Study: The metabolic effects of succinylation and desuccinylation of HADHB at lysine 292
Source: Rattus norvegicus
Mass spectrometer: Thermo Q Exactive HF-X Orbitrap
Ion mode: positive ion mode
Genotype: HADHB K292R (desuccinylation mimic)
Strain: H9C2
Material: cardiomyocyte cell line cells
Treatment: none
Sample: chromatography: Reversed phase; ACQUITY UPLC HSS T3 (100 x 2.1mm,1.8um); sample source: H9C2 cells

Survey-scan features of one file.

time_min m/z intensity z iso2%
8.77 401.7651 9.2e6 - -
8.78 705.5903 2.0e7 1 -
8.78 748.5268 1.1e7 1 -
8.80 151.0051 2.0e7 - -
8.95 89.5072 9.8e7 - -
8.95 110.0168 1.4e7 - -
8.95 80.0501 1.2e7 - -
9.00 213.9827 9.7e6 - -
9.02 172.9566 9.1e6 - -
9.03 109.0227 5.3e7 1 -
9.05 110.0205 8.5e8 - -
9.05 154.9903 2.4e8 - -
9.05 89.5071 1.2e8 - -
9.05 196.0173 2.9e7 1 -
9.05 187.0455 2.3e7 - -
9.05 152.9948 1.6e7 - -
9.05 153.0110 9.8e6 - -
9.07 110.5218 7.8e7 - -
9.07 126.0334 1.1e7 - -
9.07 238.0275 9.6e6 1 -
9.09 169.9774 1.1e7 - -
9.09 155.9938 9.9e6 - -
9.13 98.5126 1.1e8 - -
9.19 234.9570 2.1e7 - -
9.20 215.0113 1.0e7 - -
9.23 88.0763 1.5e7 - -
9.27 84.0812 1.0e7 - -
9.43 89.5074 5.3e7 - -
9.44 84.0812 9.3e6 - -
9.52 84.0812 9.9e6 - -
9.57 84.0812 1.0e7 - -
9.57 80.0500 1.0e7 - -
9.63 84.0812 1.1e7 - -
9.72 84.0812 1.2e7 - -
9.73 80.0500 9.9e6 - -
9.86 84.0813 1.2e7 - -
9.91 84.0812 1.1e7 - -
9.96 80.0500 1.2e7 - -
